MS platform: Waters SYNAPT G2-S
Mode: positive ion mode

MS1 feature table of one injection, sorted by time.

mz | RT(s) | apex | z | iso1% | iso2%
415.281 | 634 | 2.1e3 | - | - | -
654.601 | 634 | 1.4e3 | - | - | -
135.970 | 634 | 1.0e3 | - | - | -
185.997 | 634 | 1.0e3 | - | - | -
215.889 | 634 | 8.5e2 | - | - | -
703.506 | 634 | 6.2e2 | - | - | -
633.918 | 634 | 5.3e2 | - | - | -
142.986 | 635 | 1.8e3 | - | - | -
237.221 | 635 | 1.1e3 | - | - | -
663.872 | 635 | 5.8e2 | - | - | -
365.105 | 635 | 5.6e2 | - | - | -
842.672 | 635 | 5.1e2 | - | - | -
108.518 | 636 | 2.9e3 | - | - | -
131.974 | 636 | 2.4e3 | - | - | -
243.884 | 636 | 2.4e3 | - | - | -
182.962 | 636 | 1.8e3 | - | - | -
137.964 | 636 | 1.4e3 | - | - | -
109.515 | 636 | 1.4e3 | - | - | -
245.880 | 636 | 9.8e2 | - | - | -
112.967 | 636 | 8.9e2 | - | - | -
111.020 | 636 | 8.0e2 | - | - | -
132.947 | 636 | 7.7e2 | - | - | -
201.113 | 636 | 6.1e2 | - | - | -
101.958 | 636 | 6.1e2 | - | - | -
133.974 | 637 | 2.6e3 | - | - | -
154.990 | 637 | 2.5e3 | - | - | -
515.391 | 637 | 1.8e3 | 1 | 38 | -
883.771 | 637 | 1.4e3 | - | - | -
650.419 | 637 | 7.9e2 | - | - | -
789.608 | 637 | 6.3e2 | - | - | -
394.301 | 637 | 6.0e2 | - | - | -
177.091 | 638 | 5.5e2 | - | - | -
273.166 | 638 | 5.4e2 | - | - | -
398.339 | 639 | 1.2e3 | 2 | 65 | -
140.976 | 639 | 7.2e2 | - | - | -
814.688 | 641 | 1.7e3 | - | - | -
111.968 | 641 | 1.0e3 | - | - | -
344.300 | 641 | 5.8e2 | - | - | -
187.125 | 641 | 5.4e2 | - | - | -
694.634 | 642 | 2.2e3 | - | - | -
